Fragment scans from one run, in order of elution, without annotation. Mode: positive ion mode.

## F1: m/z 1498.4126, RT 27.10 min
{(341.031,13) | (429.101,15) | (460.409,11) | (503.170,19) | (588.768,12) | (853.676,53) | (870.615,22) | (871.394,17) | (875.520,16) | (876.460,25) | (877.263,8) | (878.011,25) | (879.500,9) | (903.515,100) | (923.617,46) | (936.855,7) | (1192.537,22) | (1216.331,11) | (1216.970,19) | (1219.682,9) | (1242.994,53) | (1369.312,8) | (1416.061,12) | (1432.989,9) | (1438.246,18) | (1440.067,12) | (1447.149,25) | (1449.180,79) | (1450.089,14) | (1451.603,24) | (1452.284,27) | (1459.964,7) | (1462.769,59) | (1464.795,13) | (1480.350,80) | (1481.102,10)}

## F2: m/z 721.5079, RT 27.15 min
{(183.991,100) | (186.090,15) | (278.041,18) | (338.130,30) | (364.395,78) | (366.390,53) | (369.341,18) | (382.354,31) | (383.322,17) | (397.325,42) | (437.276,47) | (443.306,21) | (465.359,15) | (466.251,15) | (473.476,22) | (486.485,28) | (521.199,14) | (523.512,20) | (577.445,22) | (580.573,45) | (581.444,33) | (584.428,21) | (597.616,35) | (629.476,17) | (639.621,35) | (647.453,23) | (649.243,16) | (661.560,94) | (663.595,61) | (675.659,14) | (678.728,22) | (685.662,17) | (687.272,14) | (702.661,46) | (703.738,79) | (704.527,41)}

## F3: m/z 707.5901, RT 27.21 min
{(454.515,100)}

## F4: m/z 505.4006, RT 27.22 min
{(109.014,9) | (222.249,8) | (253.070,72) | (269.093,13) | (271.122,12) | (281.111,21) | (283.134,36) | (307.174,8) | (322.335,8) | (327.371,7) | (329.393,17) | (357.286,8) | (363.379,12) | (366.654,8) | (369.177,11) | (375.313,9) | (385.401,7) | (387.269,7) | (389.400,12) | (401.249,8) | (417.396,19) | (418.794,10) | (423.160,35) | (433.420,22) | (436.991,24) | (445.264,38) | (447.367,38) | (448.038,10) | (451.542,10) | (460.174,9) | (463.492,9) | (469.515,14) | (486.379,12) | (487.567,100) | (488.513,37) | (496.940,13)}

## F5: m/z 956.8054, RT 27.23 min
{(347.099,9) | (380.355,7) | (450.305,5) | (478.659,7) | (504.444,8) | (567.648,5) | (571.779,5) | (579.838,6) | (587.564,5) | (627.607,6) | (650.659,8) | (655.700,6) | (657.612,100) | (658.565,66) | (672.457,7) | (674.393,6) | (692.590,13) | (698.584,5) | (699.685,10) | (700.755,23) | (703.717,7) | (718.611,24) | (773.890,17) | (842.772,5) | (874.734,11) | (879.731,7) | (884.144,6) | (897.069,19) | (898.695,7) | (910.741,46) | (914.050,12) | (914.675,7) | (925.169,7) | (929.472,5) | (937.906,13) | (939.085,49)}

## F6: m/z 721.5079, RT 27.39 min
{(184.160,100) | (185.032,33) | (316.156,15) | (321.340,15) | (338.340,25) | (341.256,15) | (342.292,24) | (384.668,18) | (397.292,46) | (413.442,14) | (437.187,29) | (453.393,41) | (454.385,23) | (455.468,28) | (464.518,17) | (501.308,17) | (505.808,16) | (533.373,32) | (540.599,30) | (577.117,22) | (579.553,15) | (580.475,18) | (581.387,24) | (597.651,54) | (601.624,25) | (605.371,16) | (639.564,36) | (647.756,15) | (661.580,50) | (662.685,24) | (663.507,58) | (675.522,32) | (677.462,18) | (702.685,45) | (703.723,72) | (704.589,28)}

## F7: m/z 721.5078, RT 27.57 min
{(184.010,100) | (185.221,25) | (338.220,11) | (363.444,15) | (364.442,36) | (365.689,34) | (382.303,39) | (383.348,11) | (397.324,40) | (410.331,13) | (437.231,33) | (469.501,10) | (483.288,9) | (548.308,14) | (551.397,7) | (585.278,8) | (587.510,8) | (597.620,10) | (600.069,10) | (619.677,7) | (623.444,8) | (634.804,18) | (636.473,10) | (639.504,15) | (647.811,13) | (660.860,58) | (661.620,21) | (663.302,22) | (665.472,12) | (675.565,8) | (677.454,16) | (685.820,12) | (702.020,11) | (702.668,36) | (703.606,80) | (704.653,21)}

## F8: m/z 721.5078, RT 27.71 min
{(183.999,100) | (185.092,18) | (315.301,13) | (328.193,12) | (356.359,17) | (363.391,18) | (364.362,27) | (365.428,33) | (381.433,12) | (397.337,77) | (407.477,19) | (437.424,52) | (464.324,43) | (465.344,32) | (475.941,14) | (497.448,14) | (513.746,15) | (581.406,23) | (595.291,22) | (597.552,57) | (609.418,24) | (612.448,11) | (618.800,14) | (623.581,13) | (631.847,17) | (633.535,15) | (636.573,39) | (638.848,21) | (647.839,15) | (653.465,23) | (660.858,52) | (661.693,52) | (662.959,31) | (663.633,39) | (702.673,100) | (703.686,81)}

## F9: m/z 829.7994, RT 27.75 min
{(523.600,35) | (524.452,78) | (545.773,3) | (546.807,5) | (547.822,2) | (570.110,43) | (571.178,100) | (572.144,34) | (573.467,3) | (599.615,2) | (600.601,7) | (601.588,3) | (812.883,11) | (813.857,2)}

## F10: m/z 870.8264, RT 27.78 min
{(285.189,10) | (313.348,17) | (425.426,12) | (430.389,10) | (441.728,23) | (444.844,38) | (524.163,12) | (541.515,22) | (545.714,22) | (551.668,54) | (559.493,8) | (563.496,24) | (569.667,23) | (579.940,17) | (587.805,18) | (592.658,17) | (597.675,43) | (600.753,15) | (603.845,9) | (611.455,14) | (615.807,32) | (627.705,21) | (669.759,14) | (708.018,8) | (714.686,13) | (718.795,9) | (768.799,21) | (786.685,16) | (788.807,18) | (796.736,31) | (802.839,34) | (810.844,54) | (824.833,37) | (837.750,24) | (852.279,30) | (853.562,100)}

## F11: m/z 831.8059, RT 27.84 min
{(523.496,8) | (524.539,22) | (525.488,20) | (547.477,4) | (548.511,2) | (549.501,4) | (570.561,28) | (571.598,89) | (572.591,100) | (573.479,6) | (574.514,8) | (575.496,12) | (577.551,4) | (601.546,4) | (602.510,3) | (603.614,4) | (813.798,5) | (814.813,6)}

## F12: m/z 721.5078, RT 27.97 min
{(184.059,6) | (351.251,100) | (352.236,100) | (353.369,11) | (661.435,3) | (663.597,3) | (703.781,4)}

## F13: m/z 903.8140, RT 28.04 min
{(300.358,8) | (379.667,9) | (407.426,8) | (535.627,39) | (571.157,9) | (577.715,20) | (578.642,18) | (579.691,11) | (586.630,18) | (589.712,10) | (599.512,13) | (602.680,36) | (603.547,58) | (604.722,85) | (605.724,11) | (606.615,29) | (607.677,8) | (621.502,40) | (622.461,11) | (623.768,12) | (629.847,31) | (630.641,11) | (633.725,16) | (647.753,17) | (659.543,8) | (773.440,11) | (821.739,10) | (829.624,9) | (831.846,11) | (843.922,90) | (868.221,9) | (868.974,25) | (876.038,10) | (884.959,10) | (886.142,55) | (886.943,100)}

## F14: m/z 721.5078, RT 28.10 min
{(184.047,22) | (339.390,7) | (351.255,94) | (352.273,100) | (353.282,15) | (363.429,4) | (366.299,6) | (376.182,3) | (381.434,3) | (387.320,6) | (397.312,10) | (411.445,3) | (451.182,5) | (454.398,3) | (509.194,4) | (539.503,4) | (551.674,3) | (563.690,4) | (589.612,7) | (597.721,10) | (603.374,3) | (607.831,3) | (621.554,7) | (622.914,4) | (635.971,5) | (639.290,7) | (653.193,8) | (659.859,4) | (660.837,9) | (663.675,12) | (665.618,5) | (677.556,4) | (685.942,7) | (693.742,6) | (702.674,12) | (703.735,33)}

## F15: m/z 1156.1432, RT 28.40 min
{(268.301,9) | (338.306,22) | (339.310,3) | (605.600,100) | (606.603,33) | (1156.142,3)}

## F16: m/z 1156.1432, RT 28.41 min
{(268.334,6) | (338.350,17) | (587.703,3) | (605.639,100) | (606.291,58) | (1138.121,12)}

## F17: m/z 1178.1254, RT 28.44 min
{(840.946,60) | (841.974,29) | (1160.290,96) | (1161.301,100)}

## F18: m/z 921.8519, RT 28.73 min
{(257.181,3) | (371.438,3) | (373.389,6) | (397.360,12) | (404.408,3) | (563.538,28) | (587.496,5) | (591.841,4) | (606.689,9) | (611.697,5) | (615.656,4) | (623.006,6) | (637.650,14) | (639.667,15) | (641.670,4) | (651.745,4) | (657.776,3) | (665.657,25) | (666.300,5) | (669.624,6) | (679.691,20) | (681.775,8) | (738.742,6) | (771.692,5) | (785.887,3) | (801.867,6) | (821.874,3) | (839.352,6) | (861.552,4) | (877.633,5) | (885.682,13) | (887.877,5) | (902.576,3) | (904.104,5) | (905.036,4) | (921.848,100)}

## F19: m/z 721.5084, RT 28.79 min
{(184.199,100) | (185.128,18) | (267.210,14) | (328.370,18) | (357.418,15) | (366.338,19) | (369.410,20) | (372.745,20) | (382.419,33) | (397.435,46) | (425.695,15) | (437.285,38) | (464.359,21) | (465.325,22) | (487.337,24) | (491.972,14) | (493.435,17) | (533.520,19) | (540.575,14) | (547.492,19) | (579.983,20) | (580.918,14) | (597.654,40) | (599.436,16) | (616.339,15) | (622.831,27) | (637.713,15) | (647.402,23) | (660.415,22) | (661.280,48) | (661.925,19) | (663.371,62) | (672.236,26) | (702.802,95) | (703.606,25) | (704.922,26)}

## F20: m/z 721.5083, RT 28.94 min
{(184.056,100) | (209.133,14) | (293.173,28) | (336.361,18) | (364.417,19) | (383.355,22) | (397.350,92) | (417.227,30) | (437.249,55) | (459.333,28) | (461.195,21) | (465.261,27) | (467.566,18) | (469.422,16) | (533.552,24) | (535.239,30) | (540.595,15) | (566.376,15) | (567.676,15) | (597.473,16) | (619.247,24) | (632.482,18) | (633.637,21) | (636.824,20) | (649.351,13) | (651.952,36) | (653.375,39) | (657.074,18) | (658.732,14) | (660.738,42) | (661.935,43) | (663.289,61) | (664.702,13) | (702.873,56) | (703.763,55) | (704.647,21)}

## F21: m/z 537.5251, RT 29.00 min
{(123.134,13) | (125.122,5) | (137.136,10) | (141.126,19) | (155.103,27) | (169.218,27) | (211.257,2) | (225.243,35) | (253.192,3) | (257.287,8) | (281.234,100) | (282.286,4) | (309.296,5) | (477.478,3) | (479.405,4) | (504.230,3) | (519.571,9)}

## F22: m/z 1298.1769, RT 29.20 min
{(114.049,56) | (125.097,57) | (200.251,53) | (205.840,56) | (222.878,59) | (235.219,63) | (253.863,65) | (281.969,96) | (324.000,100) | (397.827,60) | (423.816,65) | (459.483,57) | (464.187,60) | (509.380,77) | (633.953,73) | (753.169,71) | (775.629,59) | (787.815,66) | (848.887,61) | (894.507,66) | (924.464,63) | (927.689,66) | (1052.988,69)}

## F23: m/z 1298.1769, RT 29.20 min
{(409.102,6) | (563.609,6) | (666.347,6) | (808.626,6) | (947.863,6) | (1043.998,14) | (1044.987,6) | (1045.917,33) | (1050.893,6) | (1064.440,14) | (1066.296,7) | (1084.947,10) | (1130.097,6) | (1238.150,13) | (1248.977,18) | (1251.111,16) | (1263.121,17) | (1267.138,10) | (1268.113,31) | (1275.505,8) | (1279.101,100) | (1280.099,34) | (1281.139,42) | (1282.092,20) | (1282.929,14)}

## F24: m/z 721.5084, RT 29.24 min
{(183.175,11) | (184.063,58) | (229.195,13) | (284.220,13) | (337.404,9) | (363.333,12) | (373.213,13) | (397.335,73) | (428.402,9) | (441.200,17) | (443.194,9) | (447.335,12) | (457.310,11) | (468.185,11) | (533.638,19) | (566.820,9) | (575.458,15) | (577.101,12) | (595.651,21) | (597.674,36) | (603.544,10) | (606.203,10) | (623.620,10) | (636.086,10) | (639.210,9) | (647.459,13) | (653.545,16) | (660.860,10) | (661.590,22) | (663.416,100) | (671.367,16) | (685.622,13) | (686.693,42) | (702.687,54) | (703.597,91) | (704.455,21)}

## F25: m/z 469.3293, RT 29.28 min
{(171.157,3) | (183.206,3) | (283.255,6) | (329.237,100) | (343.133,4) | (384.351,3) | (387.282,7) | (408.843,4) | (411.188,19) | (423.366,3) | (427.257,2) | (451.481,6) | (452.452,4) | (460.842,3)}

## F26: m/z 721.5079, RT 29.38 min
{(184.118,100) | (185.080,10) | (207.906,7) | (307.265,12) | (352.316,7) | (357.735,7) | (367.230,8) | (397.453,38) | (406.379,10) | (455.549,7) | (465.068,10) | (475.473,7) | (481.258,7) | (524.211,9) | (553.463,9) | (577.525,18) | (578.429,7) | (589.577,9) | (597.721,49) | (622.865,11) | (624.157,16) | (636.275,25) | (638.571,15) | (639.399,20) | (647.029,8) | (661.426,74) | (663.503,40) | (665.782,7) | (675.642,7) | (683.616,9) | (684.867,7) | (685.650,11) | (691.271,8) | (703.364,41) | (704.004,23) | (704.738,28)}

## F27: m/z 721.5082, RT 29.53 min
{(184.133,100) | (203.102,12) | (243.061,17) | (277.221,12) | (382.312,29) | (387.441,17) | (397.343,23) | (407.358,13) | (436.226,16) | (437.185,12) | (464.358,14) | (465.166,37) | (533.484,21) | (547.765,40) | (555.390,18) | (557.275,16) | (562.716,13) | (577.461,11) | (578.267,11) | (579.265,12) | (580.805,16) | (589.275,20) | (593.612,15) | (597.607,17) | (598.699,11) | (601.423,13) | (619.659,31) | (639.171,23) | (661.442,57) | (662.448,15) | (663.443,61) | (686.606,13) | (687.586,23) | (692.630,19) | (702.737,48) | (703.744,58)}

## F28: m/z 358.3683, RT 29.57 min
{(71.046,2) | (141.086,2) | (190.186,3) | (298.281,3) | (300.304,14) | (340.340,100)}

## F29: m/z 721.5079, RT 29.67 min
{(184.233,71) | (185.053,18) | (279.307,15) | (366.404,20) | (397.478,100) | (437.399,27) | (453.195,19) | (455.456,12) | (473.349,20) | (498.747,26) | (574.606,21) | (576.386,12) | (577.176,12) | (581.539,24) | (592.925,12) | (597.594,41) | (601.673,35) | (603.157,18) | (624.015,12) | (633.529,18) | (636.360,39) | (638.774,22) | (647.633,13) | (651.849,15) | (653.409,14) | (660.680,64) | (661.643,38) | (663.601,57) | (675.483,12) | (677.441,19) | (678.595,14) | (679.462,30) | (686.945,18) | (702.889,84) | (703.853,76) | (704.733,30)}

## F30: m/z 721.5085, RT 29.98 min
{(184.075,80) | (260.327,15) | (337.220,9) | (363.364,12) | (366.453,10) | (380.422,9) | (393.468,21) | (397.456,71) | (408.321,11) | (437.380,12) | (451.522,14) | (464.436,16) | (466.540,14) | (497.672,15) | (521.449,10) | (538.772,14) | (562.614,15) | (571.270,10) | (581.680,21) | (585.048,15) | (595.226,16) | (597.718,41) | (602.881,28) | (615.272,10) | (618.676,15) | (635.462,11) | (636.599,35) | (637.746,20) | (639.247,29) | (647.798,24) | (653.314,19) | (661.763,32) | (663.478,73) | (675.032,10) | (702.659,35) | (703.855,100)}

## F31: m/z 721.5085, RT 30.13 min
{(184.103,78) | (283.237,21) | (313.390,18) | (353.286,48) | (358.276,16) | (366.267,18) | (371.333,20) | (397.232,82) | (437.315,31) | (443.067,18) | (463.370,16) | (478.337,24) | (554.532,20) | (561.526,17) | (569.791,16) | (575.308,32) | (581.366,26) | (591.438,19) | (595.432,22) | (601.525,36) | (603.168,19) | (605.314,20) | (635.786,20) | (636.580,16) | (639.476,34) | (653.327,24) | (659.676,38) | (660.828,51) | (661.606,21) | (663.591,100) | (675.592,27) | (690.850,16) | (698.364,16) | (702.726,55) | (704.533,32) | (712.697,27)}

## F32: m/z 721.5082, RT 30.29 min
{(184.096,32) | (322.246,8) | (338.033,15) | (357.422,8) | (397.275,17) | (417.338,9) | (437.245,19) | (441.169,8) | (449.474,12) | (465.279,17) | (493.673,9) | (494.536,8) | (496.404,15) | (556.618,11) | (559.667,21) | (575.704,14) | (577.413,13) | (581.342,17) | (595.589,11) | (597.552,22) | (601.955,16) | (602.904,15) | (636.203,26) | (637.178,13) | (637.903,8) | (639.116,28) | (647.705,15) | (653.441,17) | (661.463,38) | (663.488,74) | (665.863,15) | (674.379,8) | (685.516,13) | (702.613,26) | (703.785,100) | (704.900,14)}

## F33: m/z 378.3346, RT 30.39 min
{(141.044,2) | (178.068,2) | (233.149,10) | (235.007,5) | (240.048,4) | (252.104,5) | (262.142,9) | (265.181,6) | (279.743,14) | (283.206,2) | (293.050,8) | (296.365,8) | (297.030,8) | (306.954,6) | (308.361,3) | (314.363,11) | (315.134,10) | (317.950,6) | (320.214,57) | (320.826,24) | (334.320,48) | (342.184,7) | (343.251,2) | (344.300,9) | (346.263,14) | (359.191,42) | (360.307,49) | (361.299,22) | (362.128,6) | (369.850,29) | (378.338,100)}

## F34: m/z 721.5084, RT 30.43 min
{(184.141,17) | (330.383,9) | (364.293,7) | (365.316,7) | (381.371,9) | (383.066,13) | (396.369,11) | (397.409,29) | (407.141,9) | (412.467,6) | (423.111,11) | (437.320,15) | (443.226,10) | (465.341,19) | (493.297,11) | (497.367,6) | (521.452,6) | (557.243,11) | (578.665,7) | (581.360,6) | (614.583,6) | (635.919,15) | (638.542,13) | (639.222,24) | (640.105,13) | (647.676,7) | (653.250,38) | (659.803,6) | (661.306,52) | (663.484,100) | (664.302,8) | (675.447,13) | (684.884,6) | (685.701,11) | (702.839,18) | (703.725,39)}

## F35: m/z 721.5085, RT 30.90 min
{(183.971,15) | (352.255,13) | (357.347,12) | (382.441,10) | (397.370,37) | (437.189,10) | (444.434,16) | (489.163,10) | (519.448,10) | (523.219,10) | (525.435,12) | (538.749,11) | (557.046,26) | (558.667,17) | (561.588,18) | (577.423,9) | (581.277,16) | (593.389,15) | (595.175,11) | (597.493,26) | (601.558,17) | (634.528,11) | (636.275,18) | (639.150,100) | (653.142,35) | (653.830,10) | (661.062,18) | (661.720,22) | (663.484,88) | (677.535,12) | (679.408,12) | (691.942,13) | (697.643,19) | (702.779,10) | (703.648,41) | (704.471,18)}

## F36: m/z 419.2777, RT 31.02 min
{(71.074,2) | (85.080,4) | (127.133,7) | (148.981,11) | (187.013,3) | (247.074,2) | (255.051,74) | (268.976,100) | (275.111,15) | (279.289,2) | (293.306,5) | (301.177,3) | (307.155,3) | (333.363,3) | (336.363,9) | (337.139,25) | (351.252,6) | (359.434,4) | (361.342,6) | (363.200,4) | (371.250,3) | (400.353,4) | (401.392,21) | (402.326,4)}

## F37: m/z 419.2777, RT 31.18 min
{(127.090,18) | (149.053,20) | (187.056,8) | (204.195,2) | (215.257,2) | (244.937,3) | (255.036,83) | (265.299,3) | (268.947,100) | (275.178,9) | (277.146,3) | (282.993,2) | (293.168,14) | (299.168,2) | (301.294,5) | (320.245,4) | (334.043,5) | (336.328,10) | (337.125,8) | (345.030,5) | (350.010,4) | (351.172,3) | (359.246,18) | (361.273,5) | (377.268,2) | (401.428,18)}

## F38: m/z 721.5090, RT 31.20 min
{(184.088,67) | (323.213,22) | (338.418,30) | (351.093,20) | (359.150,20) | (364.320,30) | (397.283,100) | (422.442,18) | (451.238,30) | (479.526,37) | (487.094,24) | (537.659,16) | (540.619,25) | (541.505,17) | (543.605,22) | (557.410,22) | (571.372,50) | (585.004,16) | (591.424,18) | (605.593,17) | (619.545,20) | (621.578,17) | (623.553,24) | (631.642,18) | (636.336,30) | (639.442,56) | (646.384,19) | (653.353,55) | (661.613,65) | (663.254,83) | (667.631,18) | (675.718,28) | (677.438,22) | (694.703,33) | (702.702,17) | (704.124,69)}

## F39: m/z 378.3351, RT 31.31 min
{(106.007,6) | (115.095,9) | (125.101,48) | (134.014,11) | (139.111,8) | (157.167,15) | (161.072,36) | (178.012,11) | (180.004,8) | (193.110,3) | (209.988,10) | (223.189,14) | (224.120,15) | (228.168,4) | (234.013,4) | (235.217,5) | (237.080,7) | (256.211,32) | (285.209,3) | (292.909,15) | (296.024,26) | (310.111,13) | (310.945,4) | (315.153,9) | (316.314,30) | (318.114,70) | (320.084,100) | (322.372,27) | (331.408,5) | (334.924,55) | (342.399,34) | (351.364,14) | (359.286,37) | (360.227,22) | (361.662,13) | (369.420,28)}

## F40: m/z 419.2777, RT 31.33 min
{(127.171,11) | (149.047,11) | (187.012,3) | (233.034,3) | (247.134,5) | (254.933,73) | (265.110,6) | (268.170,5) | (269.031,100) | (269.964,2) | (275.197,9) | (278.868,2) | (291.363,2) | (293.187,13) | (305.253,4) | (336.304,5) | (337.111,22) | (343.380,2) | (351.061,10) | (358.412,2) | (359.256,7) | (361.165,15) | (363.274,2) | (383.377,2) | (401.383,12) | (402.295,3)}

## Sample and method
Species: Homo sapiens
Instrument: LTQ Orbitrap Velos
Run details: treatment: viral protein orf8 plasmid; time: 48 h; material: cells; strain: HEK293T
Data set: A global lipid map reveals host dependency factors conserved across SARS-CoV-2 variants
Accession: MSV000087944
